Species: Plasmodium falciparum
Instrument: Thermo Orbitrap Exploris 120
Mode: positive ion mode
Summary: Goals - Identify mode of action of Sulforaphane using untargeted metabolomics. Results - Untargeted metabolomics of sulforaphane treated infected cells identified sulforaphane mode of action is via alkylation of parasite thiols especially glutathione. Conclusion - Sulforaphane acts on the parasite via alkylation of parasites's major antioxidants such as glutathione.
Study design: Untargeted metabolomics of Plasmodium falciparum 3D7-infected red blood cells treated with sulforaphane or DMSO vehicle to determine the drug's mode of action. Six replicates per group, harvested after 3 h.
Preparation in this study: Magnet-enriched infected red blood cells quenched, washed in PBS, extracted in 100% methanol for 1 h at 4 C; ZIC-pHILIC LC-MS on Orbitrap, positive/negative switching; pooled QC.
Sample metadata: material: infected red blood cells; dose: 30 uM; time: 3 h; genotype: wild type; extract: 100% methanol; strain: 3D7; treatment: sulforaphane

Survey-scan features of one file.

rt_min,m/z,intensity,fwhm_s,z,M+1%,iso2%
11.45,811.669,2.3e5,15,-,-,-
11.46,147.072,1.6e6,14,-,-,-
11.46,146.092,6.1e5,9,-,-,-
11.46,474.202,4.0e5,12,-,-,-
11.46,436.159,3.1e5,11,-,-,-
11.46,179.041,2.4e5,13,-,-,-
11.48,229.088,1.1e6,16,-,-,-
11.48,147.071,8.8e5,7,-,-,-
11.48,245.107,6.5e5,13,-,-,-
11.49,212.090,5.2e5,25,-,-,-
11.49,762.246,5.0e5,17,-,-,-
11.49,471.113,4.1e5,10,-,-,-
11.49,760.423,4.1e5,5,-,-,-
11.49,679.481,3.7e5,21,-,-,-
11.49,533.202,3.3e5,11,-,-,-
11.49,195.123,3.0e5,18,-,-,-
11.49,191.040,2.8e5,14,-,-,-
11.51,608.089,6.4e5,14,1,22,-
11.51,147.083,5.4e5,5,-,-,-
11.51,147.070,4.1e5,15,-,-,-
11.51,435.166,3.8e5,15,-,-,-
11.51,276.119,3.2e5,15,-,-,-
11.51,519.303,3.0e5,11,-,-,-
11.51,680.013,2.8e5,5,-,-,-
11.51,291.093,2.4e5,35,-,-,-
11.52,325.043,1.3e6,11,-,-,-
11.52,169.058,1.2e6,14,-,-,-
11.52,297.242,2.6e5,28,-,-,-
11.52,279.093,2.4e5,61,-,-,-
11.54,532.199,1.3e6,13,-,-,-
11.54,343.296,3.1e5,67,-,-,-
11.54,241.155,3.0e5,42,-,-,-
11.54,246.110,2.9e5,11,-,-,-
11.54,268.086,2.8e5,16,-,-,-
11.54,476.143,2.4e5,11,-,-,-
11.54,526.874,2.2e5,26,-,-,-
11.55,255.134,5.9e5,15,-,-,-
11.55,213.095,5.0e5,26,-,-,-
11.55,194.084,4.6e5,46,-,-,-
11.55,458.172,2.3e5,12,-,-,-
11.57,118.123,1.5e6,90,-,-,-
11.57,239.139,9.9e5,37,1,21,-
11.57,457.205,8.1e5,12,-,-,-
11.57,88.039,6.7e5,11,-,-,-
11.57,212.102,5.4e5,37,-,-,-
11.57,679.550,5.1e5,24,-,-,-
11.57,760.312,4.8e5,8,-,-,-
11.57,227.183,3.8e5,5,-,-,-
11.57,458.081,3.0e5,8,-,-,-
11.57,342.265,2.6e5,33,-,-,-
11.57,419.208,2.3e5,9,-,-,-
11.57,180.105,2.3e5,16,-,-,-
11.57,245.205,2.2e5,8,-,-,-
11.58,684.483,3.7e5,8,-,-,-
11.58,342.624,3.6e5,6,-,-,-
11.58,469.339,2.8e5,45,-,-,-
11.60,457.169,1.1e6,15,-,-,-
11.60,116.034,4.1e5,15,-,-,-
11.60,697.212,2.8e5,9,-,-,-
11.60,396.090,2.4e5,6,-,-,-
11.60,207.124,2.4e5,89,-,-,-
11.60,347.025,2.3e5,12,-,-,-
11.61,118.086,2.3e6,5,-,-,-
11.61,418.205,1.1e6,13,-,-,-
11.61,453.323,8.1e5,64,-,-,-
11.61,349.054,7.8e5,11,-,-,-
11.61,340.246,7.4e5,15,2,42,-
11.61,128.071,6.7e5,67,-,-,-
11.61,266.220,4.5e5,6,-,-,-
11.61,285.035,4.4e5,11,-,-,-
11.61,205.082,4.1e5,9,-,-,-
11.61,348.257,3.9e5,25,-,-,-
11.61,526.373,3.7e5,46,-,-,-
11.61,227.168,3.7e5,13,-,-,-
11.61,116.071,3.7e5,37,-,-,-
11.61,319.272,3.2e5,21,-,-,-
11.61,276.728,3.1e5,45,-,-,-
11.61,340.277,3.0e5,7,-,-,-
11.61,149.128,2.8e5,60,-,-,-
11.61,283.019,2.5e5,12,-,-,-
11.61,365.106,2.5e5,39,-,-,-
11.61,288.082,2.4e5,9,-,-,-
11.61,178.009,2.4e5,13,-,-,-
11.61,198.149,2.3e5,62,-,-,-
11.61,687.201,2.3e5,48,-,-,-
11.61,212.105,2.3e5,23,-,-,-
11.61,172.116,2.3e5,12,-,-,-
11.61,598.418,2.2e5,45,-,-,-
11.63,86.060,1.4e6,12,-,-,-
11.63,87.044,1.3e6,5,-,-,-
11.63,146.081,2.8e5,30,-,-,-
11.63,211.084,2.4e5,13,-,-,-
11.63,166.050,2.3e5,31,-,-,-
11.64,184.069,3.8e5,5,-,-,-
11.64,420.147,3.6e5,9,-,-,-
11.64,391.157,2.4e5,11,-,-,-
11.64,260.053,2.4e5,12,-,-,-
11.66,87.055,8.0e5,11,-,-,-
11.66,461.199,4.0e5,10,-,-,-
11.66,371.037,2.3e5,10,-,-,-
